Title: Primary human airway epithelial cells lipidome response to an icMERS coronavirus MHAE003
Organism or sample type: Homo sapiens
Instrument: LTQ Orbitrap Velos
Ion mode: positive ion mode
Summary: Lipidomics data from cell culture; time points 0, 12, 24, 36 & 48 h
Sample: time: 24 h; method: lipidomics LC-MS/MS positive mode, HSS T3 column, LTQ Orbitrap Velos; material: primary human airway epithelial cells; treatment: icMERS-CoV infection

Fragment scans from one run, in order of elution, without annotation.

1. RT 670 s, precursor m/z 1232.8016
tall (above 33% of base peak) at m/z 845.8221 / 924.8826 / 950.7462 / 1042.1064 / 1136.9989 / 1147.6929 / 1175.1173 / 1216.5168.
medium (8-33%) at m/z 283.1827 / 302.1365 / 710.3916 / 784.7062 / 837.3020 / 850.8380 / 892.7721 / 932.1257 / 984.2192 / 1018.1476 / 1051.4739 / 1135.2694 / 1224.0551 / 1224.7545.

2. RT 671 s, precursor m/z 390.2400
tall (above 33% of base peak) at m/z 306.3136.
medium (8-33%) at m/z 307.2496.
short (below 8%) at m/z 362.3535 / 372.3898.

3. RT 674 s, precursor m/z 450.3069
tall (above 33% of base peak) at m/z 308.1970 / 374.2426 / 392.2539.
short (below 8%) at m/z 106.9180 / 183.1866 / 214.9167 / 219.9909 / 233.1434 / 247.7744 / 276.1553 / 285.1926 / 308.8325 / 319.1736 / 350.1564 / 450.3087.

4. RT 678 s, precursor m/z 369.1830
tall (above 33% of base peak) at m/z 313.2137.
medium (8-33%) at m/z 313.8270 / 351.3798.

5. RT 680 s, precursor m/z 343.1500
tall (above 33% of base peak) at m/z 221.1570.
medium (8-33%) at m/z 297.2437 / 298.2914 / 325.2914.

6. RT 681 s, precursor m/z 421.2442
tall (above 33% of base peak) at m/z 376.2596.
short (below 8%) at m/z 140.1433 / 281.2444.

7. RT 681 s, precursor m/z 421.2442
tall (above 33% of base peak) at m/z 319.2908 / 376.4050.
medium (8-33%) at m/z 337.2848 / 375.4409 / 403.4424.
short (below 8%) at m/z 281.3363 / 320.1656 / 404.4643.

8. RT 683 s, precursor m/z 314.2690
tall (above 33% of base peak) at m/z 258.3014 / 297.3600.
medium (8-33%) at m/z 126.9001 / 182.1290 / 207.1316 / 230.2549 / 236.0934 / 245.3020 / 249.1950 / 250.2362 / 259.1997 / 284.3456.

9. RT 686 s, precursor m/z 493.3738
tall (above 33% of base peak) at m/z 392.4301 / 448.4256 / 476.4103.
medium (8-33%) at m/z 102.1350 / 393.4045 / 394.4109 / 417.3906.
short (below 8%) at m/z 430.4206 / 433.4441 / 447.4680 / 474.7239.

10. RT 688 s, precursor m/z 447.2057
tall (above 33% of base peak) at m/z 353.2988 / 391.2533.
medium (8-33%) at m/z 429.4101.
short (below 8%) at m/z 431.2433.

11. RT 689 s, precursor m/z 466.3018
tall (above 33% of base peak) at m/z 421.3622 / 422.3605.
medium (8-33%) at m/z 319.2787 / 320.2634.
short (below 8%) at m/z 337.2491.

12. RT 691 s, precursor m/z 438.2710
tall (above 33% of base peak) at m/z 309.1994 / 375.2468 / 393.2573.
medium (8-33%) at m/z 308.1964 / 338.2325 / 392.2575.
short (below 8%) at m/z 291.1953 / 298.1986.

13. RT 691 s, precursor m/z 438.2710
tall (above 33% of base peak) at m/z 393.3785 / 421.3443.
medium (8-33%) at m/z 392.3767 / 420.4815.

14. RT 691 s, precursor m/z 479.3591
tall (above 33% of base peak) at m/z 367.2694.
medium (8-33%) at m/z 213.1457 / 308.1969 / 325.2713 / 350.2440 / 392.2543.
short (below 8%) at m/z 374.2430.

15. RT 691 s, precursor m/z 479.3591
tall (above 33% of base peak) at m/z 367.4101 / 392.4191.
medium (8-33%) at m/z 434.4963.
short (below 8%) at m/z 461.4995.

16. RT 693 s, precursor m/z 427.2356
tall (above 33% of base peak) at m/z 140.1070.
medium (8-33%) at m/z 149.0234 / 149.0598 / 193.0487 / 217.0856 / 341.0662 / 359.0761.
short (below 8%) at m/z 111.0441 / 123.1165 / 140.1427 / 292.2015 / 427.2318.

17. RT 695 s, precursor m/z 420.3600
tall (above 33% of base peak) at m/z 281.3217 / 402.3777.
medium (8-33%) at m/z 308.3704 / 333.3639 / 375.3344 / 403.4510.
short (below 8%) at m/z 307.3455 / 318.3494 / 357.3953 / 360.3907 / 364.3240 / 376.3586 / 388.4676.

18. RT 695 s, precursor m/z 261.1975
tall (above 33% of base peak) at m/z 233.2491 / 243.3040.
medium (8-33%) at m/z 135.0221 / 139.0409 / 149.1128 / 187.2189 / 191.2219 / 204.2606 / 205.2369 / 215.2455 / 217.2601 / 219.2641.
short (below 8%) at m/z 151.1502 / 175.1946 / 244.1893.

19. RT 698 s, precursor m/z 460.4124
tall (above 33% of base peak) at m/z 140.1569 / 349.3085.
medium (8-33%) at m/z 209.2501 / 404.3845 / 415.4025 / 443.4396.
short (below 8%) at m/z 350.1535 / 405.2402 / 424.5108 / 425.5098.

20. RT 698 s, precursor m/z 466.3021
tall (above 33% of base peak) at m/z 291.1939 / 337.1867 / 375.2513.
medium (8-33%) at m/z 184.0730 / 235.1188 / 319.1764 / 320.1837.
short (below 8%) at m/z 236.1264 / 421.2443.

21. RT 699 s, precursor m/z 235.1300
tall (above 33% of base peak) at m/z 113.1130 / 135.0891 / 217.2714.
medium (8-33%) at m/z 175.1532 / 189.2429 / 218.0194.
short (below 8%) at m/z 149.1431 / 161.1804 / 165.1082 / 179.1763.

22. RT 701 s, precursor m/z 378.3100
tall (above 33% of base peak) at m/z 266.2561 / 333.3853.
short (below 8%) at m/z 360.3540.

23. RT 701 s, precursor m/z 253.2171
tall (above 33% of base peak) at m/z 235.2792.
medium (8-33%) at m/z 207.2663 / 236.2647.
short (below 8%) at m/z 123.1324 / 153.1301 / 169.2066 / 193.1867 / 197.1485 / 211.2545.

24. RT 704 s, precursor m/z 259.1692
tall (above 33% of base peak) at m/z 149.0829 / 201.2017 / 203.1720 / 217.2217 / 231.2690 / 241.2403.
medium (8-33%) at m/z 135.1283 / 137.1723 / 175.1240 / 185.2197 / 189.2113 / 199.2546 / 215.2507 / 242.3016.
short (below 8%) at m/z 109.1506 / 161.1413 / 165.1524 / 173.2144 / 223.1784 / 232.1154.

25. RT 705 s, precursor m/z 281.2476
tall (above 33% of base peak) at m/z 263.3289.
medium (8-33%) at m/z 223.2594 / 281.2467.
short (below 8%) at m/z 147.1475 / 207.2282 / 221.2754 / 225.2391 / 264.3174.

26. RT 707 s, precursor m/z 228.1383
tall (above 33% of base peak) at m/z 211.2294.
medium (8-33%) at m/z 123.0564 / 181.0651 / 226.2510.
short (below 8%) at m/z 114.8848 / 154.1446 / 163.9805 / 170.1936 / 183.2085 / 185.1934.

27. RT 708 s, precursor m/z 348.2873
tall (above 33% of base peak) at m/z 330.4039.
medium (8-33%) at m/z 285.3348 / 292.3411 / 303.2939 / 313.3904.
short (below 8%) at m/z 149.1646 / 196.1284 / 250.0241 / 257.2921.

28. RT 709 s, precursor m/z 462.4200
tall (above 33% of base peak) at m/z 349.4171.
medium (8-33%) at m/z 350.3902.
short (below 8%) at m/z 140.1753 / 141.1419.

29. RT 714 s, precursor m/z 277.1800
tall (above 33% of base peak) at m/z 149.0596 / 155.1066 / 277.1758.
medium (8-33%) at m/z 95.0856 / 109.1012 / 137.0959 / 221.1170 / 259.1691.
short (below 8%) at m/z 113.0597 / 135.0802 / 149.0960 / 189.1273 / 259.2047.

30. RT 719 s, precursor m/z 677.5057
tall (above 33% of base peak) at m/z 538.5487 / 565.5518.
medium (8-33%) at m/z 474.5671 / 564.6232 / 572.6382 / 630.6871 / 643.6865 / 645.6738 / 659.8077 / 668.7182.
short (below 8%) at m/z 426.3947 / 556.6979.
